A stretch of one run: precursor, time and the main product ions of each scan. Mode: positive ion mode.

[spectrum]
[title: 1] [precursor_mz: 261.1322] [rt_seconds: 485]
| M/Z | norm. int. |
| :--- | :--- |
| 261.1289 | 100.0 |
| 259.2819 | 15.7 |
| 137.0967 | 12.0 |
| 209.0881 | 12.0 |
| 233.9969 | 11.7 |
| 175.0287 | 10.3 |
| 231.2225 | 10.0 |
| 246.9705 | 9.8 |
| 203.1385 | 9.5 |
| 246.0487 | 9.3 |
| 168.9708 | 9.1 |
| 215.0205 | 8.9 |
| 222.1853 | 8.9 |
| 219.0814 | 8.8 |

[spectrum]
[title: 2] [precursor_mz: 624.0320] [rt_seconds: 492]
| M/Z | norm. int. |
| :--- | :--- |
| 622.0299 | 100.0 |
| 540.0048 | 10.1 |
| 393.9691 | 5.8 |
| 558.0181 | 5.7 |
| 624.0355 | 3.7 |
| 475.9925 | 3.4 |
| 415.9697 | 2.9 |
| 477.9872 | 2.5 |
| 331.9539 | 2.3 |
| 351.9614 | 2.3 |
| 541.0034 | 2.3 |
| 245.9349 | 2.1 |
| 311.9494 | 1.9 |
| 292.9239 | 1.9 |

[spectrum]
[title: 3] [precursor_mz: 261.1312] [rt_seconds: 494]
| M/Z | norm. int. |
| :--- | :--- |
| 261.1299 | 100.0 |
| 122.9677 | 9.7 |
| 143.0842 | 8.8 |
| 167.9814 | 8.8 |
| 203.1349 | 8.8 |
| 183.0732 | 8.5 |
| 146.0563 | 8.4 |
| 234.0302 | 7.8 |
| 259.1617 | 7.7 |
| 254.9530 | 7.1 |
| 187.9551 | 6.9 |
| 211.9554 | 6.7 |
| 259.2899 | 6.5 |
| 154.9623 | 6.2 |

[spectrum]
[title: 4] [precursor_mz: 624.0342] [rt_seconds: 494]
| M/Z | norm. int. |
| :--- | :--- |
| 622.0290 | 100.0 |
| 540.0059 | 10.9 |
| 477.9848 | 6.4 |
| 558.0181 | 5.7 |
| 455.9896 | 4.3 |
| 393.9711 | 4.0 |
| 351.9598 | 3.6 |
| 475.9918 | 3.6 |
| 413.9723 | 3.4 |
| 411.9788 | 2.7 |
| 415.9745 | 2.7 |
| 289.9412 | 2.6 |
| 395.9656 | 2.0 |
| 331.9509 | 1.9 |

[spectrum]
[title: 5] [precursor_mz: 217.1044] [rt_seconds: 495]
| M/Z | norm. int. |
| :--- | :--- |
| 217.1050 | 100.0 |
| 172.1156 | 12.3 |
| 171.9538 | 11.9 |
| 179.0910 | 9.1 |
| 119.0491 | 8.5 |
| 181.9521 | 8.5 |
| 175.0998 | 7.1 |
| 131.0502 | 6.9 |
| 192.9953 | 6.8 |
| 190.8998 | 6.6 |
| 174.9908 | 6.5 |
| 177.0063 | 6.4 |
| 208.9184 | 6.2 |
| 130.9295 | 5.9 |

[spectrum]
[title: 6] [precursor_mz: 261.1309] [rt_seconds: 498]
| M/Z | norm. int. |
| :--- | :--- |
| 261.1295 | 100.0 |
| 259.2809 | 19.5 |
| 116.9908 | 16.2 |
| 211.9932 | 15.4 |
| 239.7338 | 15.1 |
| 251.1509 | 13.6 |
| 201.0995 | 13.4 |
| 238.9579 | 13.2 |
| 174.9866 | 12.9 |
| 101.9447 | 12.3 |
| 92.9453 | 11.6 |
| 258.9921 | 11.6 |
| 124.0072 | 11.4 |
| 154.9426 | 11.2 |

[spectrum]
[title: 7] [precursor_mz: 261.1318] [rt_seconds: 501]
| M/Z | norm. int. |
| :--- | :--- |
| 261.1294 | 100.0 |
| 165.9627 | 12.3 |
| 133.0881 | 11.4 |
| 222.1854 | 11.1 |
| 205.0758 | 10.7 |
| 128.9807 | 9.4 |
| 192.9982 | 9.4 |
| 134.9590 | 8.7 |
| 186.9226 | 8.7 |
| 219.8922 | 8.7 |
| 219.1168 | 8.5 |
| 198.9659 | 8.2 |
| 223.1535 | 7.5 |
| 118.9731 | 7.2 |

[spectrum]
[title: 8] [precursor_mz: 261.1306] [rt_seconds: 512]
| M/Z | norm. int. |
| :--- | :--- |
| 261.1299 | 100.0 |
| 259.1636 | 18.8 |
| 246.1329 | 13.3 |
| 121.9634 | 12.4 |
| 238.9486 | 11.9 |
| 194.9911 | 10.5 |
| 192.8571 | 9.8 |
| 222.9335 | 9.8 |
| 215.1431 | 9.2 |
| 201.0148 | 8.8 |
| 202.9721 | 8.6 |
| 145.0958 | 8.5 |
| 136.9267 | 8.3 |
| 172.9364 | 8.3 |

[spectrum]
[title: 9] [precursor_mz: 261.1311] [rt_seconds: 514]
| M/Z | norm. int. |
| :--- | :--- |
| 261.1285 | 100.0 |
| 222.1794 | 17.1 |
| 103.0550 | 10.2 |
| 128.1254 | 10.0 |
| 111.9467 | 9.9 |
| 163.9944 | 8.7 |
| 154.0446 | 8.5 |
| 230.2159 | 8.4 |
| 249.0924 | 8.4 |
| 256.1017 | 8.4 |
| 235.8974 | 8.2 |
| 197.0056 | 7.9 |
| 228.9825 | 7.9 |
| 259.2805 | 7.9 |

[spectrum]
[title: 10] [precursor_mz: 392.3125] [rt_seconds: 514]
| M/Z | norm. int. |
| :--- | :--- |
| 376.1431 | 100.0 |
| 392.3080 | 75.0 |
| 373.4328 | 48.1 |
| 149.0249 | 45.5 |
| 329.9969 | 45.5 |
| 303.0368 | 43.6 |
| 390.2993 | 42.3 |
| 266.0214 | 41.7 |
| 107.0838 | 40.4 |
| 168.9915 | 40.4 |
| 346.0925 | 40.4 |
| 131.0844 | 39.7 |
| 208.9558 | 39.7 |
| 257.9650 | 39.7 |

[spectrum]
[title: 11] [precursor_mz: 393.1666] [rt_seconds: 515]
| M/Z | norm. int. |
| :--- | :--- |
| 393.1634 | 100.0 |
| 167.9924 | 67.5 |
| 376.1370 | 33.4 |
| 169.9877 | 13.7 |
| 166.9858 | 11.2 |
| 234.9355 | 11.0 |
| 321.9412 | 11.0 |
| 350.9560 | 10.4 |
| 377.1397 | 10.4 |
| 289.9401 | 10.0 |
| 338.9983 | 10.0 |
| 128.1074 | 9.6 |
| 170.9739 | 9.6 |
| 208.0161 | 8.8 |

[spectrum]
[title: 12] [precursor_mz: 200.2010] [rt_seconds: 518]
| M/Z | norm. int. |
| :--- | :--- |
| 200.1997 | 100.0 |
| 158.9661 | 16.8 |
| 168.0806 | 15.0 |
| 115.9640 | 13.0 |
| 149.0637 | 12.5 |
| 141.0679 | 12.3 |
| 175.0654 | 11.5 |
| 97.9910 | 11.4 |
| 160.9829 | 11.2 |
| 96.9339 | 11.0 |
| 135.9410 | 10.8 |
| 184.0871 | 10.8 |
| 156.9631 | 10.6 |
| 134.9797 | 10.4 |

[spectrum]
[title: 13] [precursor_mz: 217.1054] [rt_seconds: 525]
| M/Z | norm. int. |
| :--- | :--- |
| 217.1031 | 100.0 |
| 185.0957 | 12.0 |
| 110.9738 | 9.1 |
| 195.1217 | 8.9 |
| 147.9819 | 8.4 |
| 166.9049 | 7.6 |
| 174.0925 | 6.5 |
| 205.0386 | 6.4 |
| 127.9632 | 5.3 |

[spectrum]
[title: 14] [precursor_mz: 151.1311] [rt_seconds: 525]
| M/Z | norm. int. |
| :--- | :--- |
| 135.1045 | 100.0 |
| 134.0960 | 32.3 |
| 151.1303 | 29.5 |
| 136.1081 | 20.5 |
| 120.0794 | 8.4 |
| 121.0849 | 4.6 |
| 93.0719 | 4.2 |
| 106.0643 | 3.9 |
| 117.0570 | 2.7 |
| 133.0169 | 2.7 |
| 149.1226 | 2.5 |
| 103.0569 | 2.5 |
| 107.0714 | 2.5 |
| 115.0549 | 2.4 |

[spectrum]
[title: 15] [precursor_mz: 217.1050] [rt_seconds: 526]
| M/Z | norm. int. |
| :--- | :--- |
| 217.1050 | 100.0 |
| 130.9964 | 15.0 |
| 150.9895 | 13.3 |
| 146.1261 | 13.1 |
| 215.2131 | 11.0 |
| 176.9798 | 9.0 |
| 176.9560 | 8.5 |
| 182.0622 | 8.5 |
| 186.9198 | 8.5 |
| 166.9769 | 8.1 |

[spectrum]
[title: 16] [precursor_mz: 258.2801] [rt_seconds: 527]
| M/Z | norm. int. |
| :--- | :--- |
| 258.2782 | 100.0 |
| 217.1473 | 52.7 |
| 128.9874 | 48.7 |
| 185.0470 | 45.3 |
| 161.1346 | 44.0 |
| 214.9125 | 42.0 |
| 133.0927 | 40.0 |
| 200.0115 | 39.3 |
| 170.9661 | 38.7 |
| 179.1735 | 36.7 |
| 215.9290 | 36.0 |
| 256.3055 | 36.0 |
| 225.0244 | 33.3 |
| 138.9438 | 29.3 |

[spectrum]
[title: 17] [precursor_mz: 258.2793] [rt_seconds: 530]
| M/Z | norm. int. |
| :--- | :--- |
| 258.2772 | 100.0 |
| 217.1649 | 55.6 |
| 128.9829 | 51.9 |
| 148.0498 | 43.6 |
| 166.8664 | 40.6 |
| 176.9534 | 40.6 |
| 169.9631 | 38.4 |
| 200.8540 | 37.6 |
| 242.8778 | 33.8 |
| 205.9974 | 33.1 |
| 156.9482 | 32.3 |
| 224.8752 | 26.3 |
| 240.2671 | 26.3 |
| 221.2226 | 24.1 |

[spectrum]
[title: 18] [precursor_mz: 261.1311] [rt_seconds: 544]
| M/Z | norm. int. |
| :--- | :--- |
| 261.1292 | 100.0 |
| 156.9657 | 10.2 |
| 220.0221 | 9.7 |
| 128.9863 | 9.6 |
| 222.1587 | 9.4 |
| 259.2790 | 9.2 |
| 256.9527 | 8.7 |
| 258.2816 | 8.7 |
| 249.1144 | 8.5 |
| 120.9348 | 8.0 |
| 187.0641 | 7.8 |
| 143.9952 | 7.7 |
| 256.2131 | 7.7 |
| 232.9720 | 7.5 |

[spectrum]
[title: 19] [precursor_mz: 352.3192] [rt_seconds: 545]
| M/Z | norm. int. |
| :--- | :--- |
| 352.3162 | 100.0 |
| 250.9680 | 10.7 |
| 153.1320 | 9.6 |
| 184.0737 | 9.4 |
| 195.1691 | 9.4 |
| 350.1846 | 9.3 |
| 297.2581 | 9.1 |
| 329.0360 | 8.9 |
| 315.2592 | 8.6 |
| 343.7048 | 8.3 |
| 235.2070 | 8.0 |
| 148.9715 | 7.9 |
| 290.9305 | 7.6 |
| 336.3359 | 7.6 |

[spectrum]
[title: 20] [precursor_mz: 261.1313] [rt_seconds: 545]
| M/Z | norm. int. |
| :--- | :--- |
| 261.1311 | 100.0 |
| 171.9721 | 14.2 |
| 177.9848 | 13.6 |
| 187.0314 | 12.4 |
| 259.2837 | 11.8 |
| 182.9791 | 10.8 |
| 230.0951 | 10.8 |
| 253.1166 | 10.7 |
| 230.1223 | 10.5 |
| 203.1423 | 9.7 |
| 185.0985 | 9.3 |
| 230.9957 | 8.9 |
| 227.1101 | 8.3 |
| 204.1477 | 7.5 |

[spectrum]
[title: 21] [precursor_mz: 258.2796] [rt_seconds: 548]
| M/Z | norm. int. |
| :--- | :--- |
| 258.2780 | 100.0 |
| 231.2528 | 30.9 |
| 239.2255 | 30.9 |
| 241.9668 | 30.9 |
| 163.1416 | 30.2 |
| 171.9042 | 27.9 |
| 256.2800 | 27.9 |
| 163.1162 | 25.7 |
| 234.9568 | 24.3 |
| 188.9059 | 22.1 |

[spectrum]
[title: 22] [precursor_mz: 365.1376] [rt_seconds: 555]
| M/Z | norm. int. |
| :--- | :--- |
| 365.1339 | 100.0 |
| 278.9710 | 12.6 |
| 325.0731 | 12.2 |
| 187.0776 | 11.0 |
| 326.2188 | 11.0 |
| 186.9170 | 10.9 |
| 305.2928 | 10.7 |
| 329.1766 | 10.7 |
| 282.2816 | 10.2 |
| 247.9158 | 9.5 |
| 178.8859 | 9.3 |
| 165.1227 | 8.7 |
| 300.9373 | 8.7 |
| 301.1929 | 8.7 |

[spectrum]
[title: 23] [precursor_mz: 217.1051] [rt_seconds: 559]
| M/Z | norm. int. |
| :--- | :--- |
| 217.1039 | 100.0 |
| 206.0460 | 12.2 |
| 160.9856 | 11.6 |
| 179.0378 | 11.6 |
| 158.9618 | 10.0 |
| 186.2185 | 9.4 |
| 150.8967 | 9.0 |
| 95.0543 | 8.6 |
| 179.9737 | 8.6 |
| 101.9468 | 8.4 |
| 120.9348 | 8.4 |
| 215.2103 | 4.7 |

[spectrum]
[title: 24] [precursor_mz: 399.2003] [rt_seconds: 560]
| M/Z | norm. int. |
| :--- | :--- |
| 399.1982 | 100.0 |
| 377.0192 | 12.3 |
| 360.0027 | 11.5 |
| 354.8330 | 11.4 |
| 387.0188 | 10.9 |
| 339.9921 | 10.7 |
| 159.1124 | 10.2 |
| 363.9368 | 10.1 |
| 209.9812 | 9.9 |
| 378.1783 | 9.7 |
| 376.2302 | 9.6 |
| 264.9578 | 9.3 |
| 377.9848 | 8.9 |
| 338.2805 | 8.6 |

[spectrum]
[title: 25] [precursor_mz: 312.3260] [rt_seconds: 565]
| M/Z | norm. int. |
| :--- | :--- |
| 312.3224 | 100.0 |
| 176.9348 | 20.9 |
| 250.8865 | 15.1 |
| 120.0936 | 12.7 |
| 136.0083 | 12.1 |
| 207.0355 | 12.1 |
| 190.9218 | 11.5 |
| 144.0979 | 10.8 |
| 171.0806 | 9.8 |
| 221.0683 | 9.4 |
| 160.0274 | 9.2 |
| 240.9679 | 9.2 |
| 192.9704 | 8.2 |
| 135.0491 | 8.0 |

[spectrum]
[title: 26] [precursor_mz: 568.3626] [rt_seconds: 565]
| M/Z | norm. int. |
| :--- | :--- |
| 294.2381 | 100.0 |
| 295.2414 | 42.0 |
| 568.3572 | 14.4 |
| 296.2528 | 13.3 |
| 318.1918 | 7.7 |
| 365.9517 | 7.0 |
| 299.1999 | 6.7 |
| 353.0394 | 6.1 |
| 146.0876 | 6.0 |
| 295.1515 | 5.9 |
| 391.1996 | 5.9 |
| 225.1050 | 5.7 |
| 265.1619 | 5.7 |
| 412.2758 | 5.7 |

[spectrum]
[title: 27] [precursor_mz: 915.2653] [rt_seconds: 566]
| M/Z | norm. int. |
| :--- | :--- |
| 294.2388 | 100.0 |
| 644.0121 | 28.1 |
| 295.2434 | 27.7 |
| 296.2451 | 4.8 |
| 294.1950 | 4.6 |
| 622.0200 | 4.5 |
| 859.8110 | 4.3 |
| 134.9982 | 4.1 |
| 158.9611 | 4.0 |
| 396.8449 | 3.8 |
| 572.3596 | 3.8 |
| 781.9146 | 3.8 |
| 825.2444 | 3.8 |
| 645.1935 | 3.5 |

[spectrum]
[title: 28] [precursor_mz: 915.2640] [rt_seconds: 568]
| M/Z | norm. int. |
| :--- | :--- |
| 294.2385 | 100.0 |
| 295.2405 | 27.5 |
| 644.0086 | 16.0 |
| 692.7285 | 7.8 |
| 753.7083 | 7.5 |
| 294.7005 | 7.3 |
| 613.8721 | 7.1 |
| 298.1063 | 6.7 |
| 686.7751 | 6.4 |
| 712.8030 | 6.4 |
| 554.3347 | 6.3 |
| 584.9025 | 6.3 |
| 611.8766 | 6.2 |
| 625.7933 | 6.0 |

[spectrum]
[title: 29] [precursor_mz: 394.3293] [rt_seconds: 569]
| M/Z | norm. int. |
| :--- | :--- |
| 394.3293 | 100.0 |
| 230.2526 | 10.3 |
| 392.3089 | 9.9 |
| 135.0121 | 9.7 |
| 377.0142 | 7.3 |
| 184.0758 | 7.1 |
| 307.0027 | 7.1 |
| 262.9272 | 6.9 |
| 246.9361 | 6.8 |
| 183.1083 | 6.7 |
| 286.8813 | 6.6 |
| 392.2041 | 6.4 |
| 342.0207 | 6.3 |
| 230.0136 | 6.2 |

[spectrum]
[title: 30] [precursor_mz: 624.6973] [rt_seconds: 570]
| M/Z | norm. int. |
| :--- | :--- |
| 622.0293 | 100.0 |
| 623.0329 | 23.9 |
| 540.0039 | 11.8 |
| 477.9883 | 3.4 |
| 558.0184 | 3.4 |
| 353.9518 | 2.5 |
| 248.9794 | 2.1 |
| 541.0057 | 2.0 |
| 289.9469 | 1.9 |
| 415.9704 | 1.8 |
| 210.1161 | 1.5 |
| 607.0027 | 1.5 |
| 331.9507 | 1.5 |
| 378.3447 | 1.4 |

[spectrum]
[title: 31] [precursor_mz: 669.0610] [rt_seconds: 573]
| M/Z | norm. int. |
| :--- | :--- |
| 365.1344 | 100.0 |
| 669.0652 | 60.4 |
| 366.1406 | 36.4 |
| 667.3716 | 25.5 |
| 667.0411 | 25.3 |
| 102.0734 | 20.3 |
| 495.2572 | 17.4 |
| 345.8669 | 17.2 |
| 605.0139 | 16.1 |
| 270.9850 | 15.7 |
| 639.3685 | 15.3 |
| 644.9918 | 15.3 |
| 243.1541 | 14.9 |
| 133.0849 | 14.4 |

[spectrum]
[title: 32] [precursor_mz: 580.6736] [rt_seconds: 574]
| M/Z | norm. int. |
| :--- | :--- |
| 580.6758 | 100.0 |
| 247.1990 | 58.0 |
| 578.9890 | 38.7 |
| 254.9724 | 35.4 |
| 124.0760 | 34.8 |
| 578.6622 | 34.8 |
| 496.0547 | 34.3 |
| 253.1357 | 33.2 |
| 237.1432 | 32.6 |
| 554.6254 | 32.6 |
| 538.2684 | 31.5 |
| 551.9805 | 31.5 |
| 168.1028 | 30.9 |
| 355.2269 | 30.9 |

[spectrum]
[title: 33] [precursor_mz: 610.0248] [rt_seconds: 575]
| M/Z | norm. int. |
| :--- | :--- |
| 610.0201 | 100.0 |
| 608.3582 | 23.1 |
| 366.1476 | 18.6 |
| 608.3510 | 14.5 |
| 608.0108 | 13.5 |
| 272.8293 | 13.0 |
| 191.1106 | 12.5 |
| 234.1493 | 12.3 |
| 221.1366 | 11.5 |
| 147.1143 | 11.2 |
| 554.6115 | 10.9 |
| 210.1140 | 10.7 |
| 378.2443 | 10.7 |
| 300.8549 | 10.6 |

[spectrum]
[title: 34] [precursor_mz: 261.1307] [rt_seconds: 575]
| M/Z | norm. int. |
| :--- | :--- |
| 261.1305 | 100.0 |
| 259.2794 | 13.9 |
| 193.9866 | 9.7 |
| 85.9429 | 9.5 |
| 227.9478 | 9.4 |
| 136.9175 | 8.9 |
| 185.1014 | 8.5 |
| 163.0376 | 8.2 |
| 221.0212 | 8.2 |
| 175.1578 | 8.1 |
| 179.9578 | 7.9 |
| 183.1246 | 7.9 |
| 222.1855 | 7.6 |
| 189.0374 | 7.0 |

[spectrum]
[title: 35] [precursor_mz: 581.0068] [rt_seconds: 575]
| M/Z | norm. int. |
| :--- | :--- |
| 581.0084 | 100.0 |
| 365.1387 | 60.5 |
| 265.1653 | 32.5 |
| 267.1785 | 29.7 |
| 146.0986 | 23.2 |
| 578.6579 | 21.3 |
| 116.8553 | 20.7 |
| 556.9527 | 20.7 |
| 177.1109 | 20.4 |
| 551.9852 | 20.4 |
| 161.1170 | 19.9 |
| 333.2192 | 19.9 |
| 384.9272 | 19.3 |
| 199.1237 | 18.8 |

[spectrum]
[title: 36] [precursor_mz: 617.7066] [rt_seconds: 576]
| M/Z | norm. int. |
| :--- | :--- |
| 540.0086 | 100.0 |
| 595.6821 | 91.2 |
| 596.0154 | 79.4 |
| 595.3459 | 70.6 |
| 616.1747 | 50.4 |
| 600.6600 | 50.0 |
| 233.0680 | 46.2 |
| 575.9843 | 46.2 |
| 477.9891 | 44.9 |
| 366.1538 | 42.0 |
| 254.1436 | 40.3 |
| 495.2806 | 39.9 |
| 451.2250 | 35.3 |
| 298.6839 | 34.9 |

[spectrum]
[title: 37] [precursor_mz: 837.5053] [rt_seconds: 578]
| M/Z | norm. int. |
| :--- | :--- |
| 837.5004 | 100.0 |
| 551.6670 | 24.4 |
| 793.9910 | 21.5 |
| 768.2183 | 18.1 |
| 835.6311 | 17.5 |
| 570.6137 | 17.2 |
| 800.6184 | 16.4 |
| 806.7344 | 16.4 |
| 184.1062 | 16.1 |
| 638.0756 | 15.8 |
| 768.2900 | 15.8 |
| 771.4597 | 15.8 |
| 132.9940 | 15.5 |
| 226.9932 | 15.5 |

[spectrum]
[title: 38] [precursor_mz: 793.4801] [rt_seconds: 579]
| M/Z | norm. int. |
| :--- | :--- |
| 793.4752 | 100.0 |
| 419.2510 | 15.7 |
| 155.0987 | 14.7 |
| 749.4853 | 13.9 |
| 644.6733 | 13.5 |
| 479.2534 | 13.3 |
| 121.0574 | 12.9 |
| 147.0794 | 12.9 |
| 421.0058 | 12.7 |
| 184.0684 | 12.5 |
| 354.2297 | 12.5 |
| 696.1270 | 12.5 |
| 135.0792 | 11.9 |
| 221.1779 | 11.9 |

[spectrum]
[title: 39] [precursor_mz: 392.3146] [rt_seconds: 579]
| M/Z | norm. int. |
| :--- | :--- |
| 392.3137 | 100.0 |
| 161.1372 | 13.1 |
| 346.9187 | 11.9 |
| 183.9334 | 11.2 |
| 351.0344 | 11.1 |
| 348.9969 | 10.9 |
| 360.0103 | 10.2 |
| 351.9635 | 10.1 |
| 150.0227 | 9.9 |
| 344.6723 | 9.7 |
| 360.2180 | 9.5 |
| 308.0219 | 9.4 |
| 348.6668 | 9.4 |
| 386.8661 | 8.7 |

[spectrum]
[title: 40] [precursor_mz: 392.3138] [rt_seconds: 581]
| M/Z | norm. int. |
| :--- | :--- |
| 392.3116 | 100.0 |
| 390.2870 | 17.5 |
| 355.9586 | 16.0 |
| 359.7536 | 16.0 |
| 349.1796 | 13.3 |
| 313.2237 | 13.1 |
| 380.7681 | 12.3 |
| 241.9174 | 11.9 |
| 371.2784 | 11.7 |
| 358.0005 | 11.3 |
| 390.4759 | 11.0 |
| 157.0530 | 10.6 |
| 250.1837 | 10.4 |
| 348.6520 | 10.4 |

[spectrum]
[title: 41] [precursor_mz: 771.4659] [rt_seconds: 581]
| M/Z | norm. int. |
| :--- | :--- |
| 771.4612 | 100.0 |
| 133.0858 | 33.9 |
| 411.0485 | 16.4 |
| 371.1557 | 15.3 |
| 456.5124 | 14.2 |
| 536.6580 | 14.2 |
| 644.6783 | 14.2 |
| 610.3417 | 13.6 |
| 121.0628 | 13.3 |
| 149.0979 | 12.7 |
| 131.0662 | 12.3 |
| 181.0272 | 12.3 |
| 618.3923 | 12.3 |
| 768.9523 | 11.8 |

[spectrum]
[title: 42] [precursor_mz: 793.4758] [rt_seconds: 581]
| M/Z | norm. int. |
| :--- | :--- |
| 793.4694 | 100.0 |
| 790.9982 | 23.1 |
| 749.9431 | 21.0 |
| 580.6746 | 17.0 |
| 522.3061 | 15.8 |
| 536.9716 | 14.9 |
| 750.9626 | 14.7 |
| 468.2810 | 14.0 |
| 791.9307 | 14.0 |
| 122.0668 | 13.6 |
| 371.1902 | 13.1 |
| 288.1672 | 12.9 |
| 703.0334 | 12.9 |
| 343.1259 | 12.4 |

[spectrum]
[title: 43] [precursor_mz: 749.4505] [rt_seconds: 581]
| M/Z | norm. int. |
| :--- | :--- |
| 749.4466 | 100.0 |
| 747.9473 | 13.2 |
| 747.4620 | 12.0 |
| 291.2346 | 11.9 |
| 365.1319 | 11.7 |
| 406.2915 | 11.0 |
| 287.1916 | 10.2 |
| 158.9618 | 9.8 |
| 472.2905 | 9.8 |
| 273.2206 | 9.4 |
| 177.1125 | 9.1 |
| 404.2816 | 9.1 |
| 685.7482 | 9.1 |
| 635.3889 | 9.0 |

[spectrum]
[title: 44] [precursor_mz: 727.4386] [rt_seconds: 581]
| M/Z | norm. int. |
| :--- | :--- |
| 727.4363 | 100.0 |
| 388.2822 | 37.7 |
| 165.0871 | 19.3 |
| 365.1337 | 18.8 |
| 247.2083 | 18.2 |
| 133.0835 | 12.6 |
| 353.2191 | 12.6 |
| 605.1949 | 12.2 |
| 155.0988 | 11.7 |
| 265.1653 | 11.1 |
| 243.1463 | 10.4 |
| 388.7317 | 10.4 |
| 485.3375 | 10.4 |
| 536.8701 | 10.4 |

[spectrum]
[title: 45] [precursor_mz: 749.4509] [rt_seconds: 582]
| M/Z | norm. int. |
| :--- | :--- |
| 749.4493 | 100.0 |
| 747.4721 | 18.8 |
| 365.1301 | 13.5 |
| 291.2472 | 10.2 |
| 121.0662 | 9.8 |
| 124.0804 | 9.6 |
| 404.2722 | 9.5 |
| 275.2310 | 9.2 |
| 247.2052 | 9.0 |
| 221.1779 | 8.9 |
| 309.1932 | 8.9 |
| 236.1604 | 8.7 |
| 406.2874 | 8.7 |
| 265.1555 | 8.6 |

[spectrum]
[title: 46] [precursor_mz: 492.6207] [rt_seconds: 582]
| M/Z | norm. int. |
| :--- | :--- |
| 298.6771 | 100.0 |
| 490.9404 | 93.8 |
| 297.3681 | 88.8 |
| 446.9949 | 83.7 |
| 196.0850 | 82.5 |
| 394.8534 | 81.2 |
| 441.6754 | 81.2 |
| 145.0719 | 76.2 |
| 177.1113 | 73.7 |
| 462.0186 | 73.7 |
| 435.0750 | 72.5 |
| 133.0882 | 71.2 |
| 248.9167 | 71.2 |
| 464.0914 | 70.0 |

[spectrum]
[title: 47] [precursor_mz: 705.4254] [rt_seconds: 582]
| M/Z | norm. int. |
| :--- | :--- |
| 365.1334 | 100.0 |
| 705.4259 | 57.8 |
| 366.1378 | 20.7 |
| 644.0074 | 13.0 |
| 177.1137 | 7.0 |
| 660.7045 | 6.4 |
| 642.0232 | 6.0 |
| 246.1955 | 5.8 |
| 133.0882 | 5.2 |
| 617.4360 | 5.2 |
| 243.1479 | 5.1 |
| 527.5499 | 5.1 |
| 694.9304 | 5.1 |
| 275.2244 | 5.0 |

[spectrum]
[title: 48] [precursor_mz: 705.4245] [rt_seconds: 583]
| M/Z | norm. int. |
| :--- | :--- |
| 705.4179 | 100.0 |
| 365.1346 | 38.8 |
| 644.0108 | 21.8 |
| 184.0697 | 20.2 |
| 366.1384 | 15.4 |
| 702.9439 | 11.1 |
| 662.3683 | 10.2 |
| 371.1674 | 9.0 |
| 563.5318 | 8.8 |
| 177.1159 | 8.7 |
| 309.2003 | 8.3 |
| 602.2939 | 8.1 |
| 262.1148 | 7.7 |
| 698.0137 | 7.7 |

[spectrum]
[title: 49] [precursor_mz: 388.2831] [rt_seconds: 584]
| M/Z | norm. int. |
| :--- | :--- |
| 388.2792 | 100.0 |
| 372.3416 | 11.5 |
| 271.1030 | 10.7 |
| 124.0162 | 10.4 |
| 295.0321 | 10.0 |
| 386.1503 | 10.0 |
| 258.2210 | 9.7 |
| 301.1311 | 9.2 |
| 362.0487 | 8.4 |
| 353.0921 | 8.3 |
| 256.9752 | 7.8 |
| 356.0639 | 7.7 |
| 327.0356 | 6.8 |
| 377.2154 | 6.8 |

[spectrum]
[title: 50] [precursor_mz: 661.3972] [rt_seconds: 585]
| M/Z | norm. int. |
| :--- | :--- |
| 661.3947 | 100.0 |
| 362.9130 | 82.9 |
| 380.9217 | 55.6 |
| 364.9137 | 28.4 |
| 363.9149 | 27.7 |
| 339.1708 | 16.0 |
| 507.3148 | 15.1 |
| 382.9278 | 14.5 |
| 225.1321 | 13.2 |
| 171.0495 | 12.6 |
| 365.1423 | 12.6 |
| 612.9507 | 12.6 |
| 221.1336 | 12.4 |
| 658.6600 | 12.4 |

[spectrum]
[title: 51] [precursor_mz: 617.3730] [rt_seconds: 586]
| M/Z | norm. int. |
| :--- | :--- |
| 617.3693 | 100.0 |
| 133.0882 | 10.9 |
| 580.9625 | 10.3 |
| 568.9512 | 9.4 |
| 93.0701 | 9.1 |
| 243.1510 | 9.1 |
| 584.3686 | 9.1 |
| 586.4874 | 9.1 |
| 221.1425 | 8.9 |
| 240.1100 | 8.9 |
| 406.2931 | 8.6 |
| 545.1145 | 8.5 |
| 262.9435 | 8.4 |
| 455.9838 | 8.4 |

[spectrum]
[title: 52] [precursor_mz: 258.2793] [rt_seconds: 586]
| M/Z | norm. int. |
| :--- | :--- |
| 258.2764 | 100.0 |
| 256.2996 | 58.0 |
| 254.9629 | 18.8 |
| 185.1366 | 18.2 |
| 188.1164 | 17.3 |
| 238.1557 | 15.3 |
| 208.9099 | 14.8 |
| 101.9468 | 14.5 |
| 103.0712 | 14.5 |
| 224.0375 | 14.2 |
| 191.9601 | 13.9 |
| 256.1878 | 13.1 |
| 249.0706 | 12.5 |
| 147.1142 | 11.9 |

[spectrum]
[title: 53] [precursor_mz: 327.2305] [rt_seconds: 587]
| M/Z | norm. int. |
| :--- | :--- |
| 327.2279 | 100.0 |
| 325.2110 | 23.5 |
| 325.1598 | 19.6 |
| 267.2684 | 17.8 |
| 227.9869 | 14.3 |
| 285.1754 | 14.1 |
| 312.2348 | 14.1 |
| 274.0734 | 12.8 |
| 121.0089 | 11.9 |
| 198.9043 | 11.6 |
| 286.2986 | 10.8 |
| 123.0782 | 10.5 |
| 175.1086 | 10.3 |
| 285.2787 | 10.3 |

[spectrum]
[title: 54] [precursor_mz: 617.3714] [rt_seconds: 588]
| M/Z | norm. int. |
| :--- | :--- |
| 617.3665 | 100.0 |
| 614.3458 | 20.0 |
| 388.4219 | 19.3 |
| 353.2043 | 17.6 |
| 383.6982 | 16.4 |
| 565.9977 | 16.2 |
| 423.7956 | 15.7 |
| 431.7274 | 15.7 |
| 589.0881 | 15.0 |
| 474.2737 | 14.7 |
| 199.1233 | 14.5 |
| 325.2063 | 14.5 |
| 339.1964 | 14.5 |
| 499.0069 | 14.5 |

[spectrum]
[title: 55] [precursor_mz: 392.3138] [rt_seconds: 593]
| M/Z | norm. int. |
| :--- | :--- |
| 392.3122 | 100.0 |
| 390.2951 | 21.9 |
| 351.8664 | 6.7 |
| 358.0155 | 5.4 |
| 242.9462 | 5.2 |
| 299.9958 | 5.2 |
| 382.1636 | 4.7 |
| 160.8316 | 4.3 |
| 184.0684 | 4.3 |
| 349.0126 | 4.3 |
| 372.0189 | 4.0 |
| 374.3488 | 4.0 |
| 270.9161 | 4.0 |
| 200.9387 | 3.8 |

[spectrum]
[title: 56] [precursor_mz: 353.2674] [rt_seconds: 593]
| M/Z | norm. int. |
| :--- | :--- |
| 353.2651 | 100.0 |
| 335.2968 | 16.0 |
| 250.9555 | 12.1 |
| 133.0950 | 10.3 |
| 351.2992 | 10.2 |
| 294.2327 | 10.0 |
| 333.1463 | 10.0 |
| 286.9960 | 9.1 |
| 313.2166 | 8.8 |
| 314.9626 | 8.5 |
| 331.2986 | 8.4 |
| 311.9569 | 7.8 |
| 347.3415 | 7.6 |
| 312.9032 | 7.2 |

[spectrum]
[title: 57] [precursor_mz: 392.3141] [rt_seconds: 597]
| M/Z | norm. int. |
| :--- | :--- |
| 392.3125 | 100.0 |
| 390.2924 | 10.0 |
| 196.0821 | 6.9 |
| 191.0016 | 6.7 |
| 306.2918 | 6.2 |
| 355.9640 | 6.0 |
| 255.9839 | 5.7 |
| 269.9702 | 5.7 |
| 264.0548 | 5.5 |
| 226.0439 | 5.3 |
| 294.8611 | 5.1 |
| 342.0612 | 5.1 |
| 349.2431 | 5.1 |
| 314.3800 | 5.0 |

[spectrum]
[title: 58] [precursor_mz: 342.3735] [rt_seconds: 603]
| M/Z | norm. int. |
| :--- | :--- |
| 342.3706 | 100.0 |
| 230.2533 | 10.9 |
| 204.0113 | 10.2 |
| 301.0654 | 10.0 |
| 304.1328 | 9.9 |
| 145.1007 | 9.7 |
| 136.0688 | 9.4 |
| 340.1940 | 8.5 |
| 257.9332 | 8.3 |
| 174.1906 | 8.2 |
| 265.8852 | 7.7 |
| 159.0070 | 7.2 |
| 181.0058 | 7.0 |
| 298.9385 | 7.0 |

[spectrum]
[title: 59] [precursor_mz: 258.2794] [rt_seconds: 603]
| M/Z | norm. int. |
| :--- | :--- |
| 258.2768 | 100.0 |
| 149.0420 | 36.7 |
| 149.1416 | 32.1 |
| 123.1135 | 29.8 |
| 128.9649 | 28.0 |
| 160.0880 | 26.6 |
| 187.1295 | 23.9 |
| 226.1754 | 23.9 |
| 172.1157 | 22.0 |
| 174.9893 | 20.6 |
| 249.9414 | 20.2 |
| 156.9832 | 17.9 |
| 216.9715 | 17.9 |
| 136.9291 | 17.0 |

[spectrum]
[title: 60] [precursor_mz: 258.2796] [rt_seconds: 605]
| M/Z | norm. int. |
| :--- | :--- |
| 258.2795 | 100.0 |
| 195.0023 | 34.4 |
| 101.9508 | 28.3 |
| 141.9179 | 27.9 |
| 131.1095 | 27.5 |
| 139.1129 | 25.4 |
| 204.9333 | 24.2 |
| 217.1533 | 22.5 |
| 214.9242 | 22.1 |
| 147.1118 | 20.9 |
| 256.2910 | 20.9 |
| 196.9163 | 18.4 |
| 217.0712 | 18.4 |
| 256.2673 | 18.4 |

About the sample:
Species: Streptococcus mitis
Acquired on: maXis
Material: biofilm extract
Study: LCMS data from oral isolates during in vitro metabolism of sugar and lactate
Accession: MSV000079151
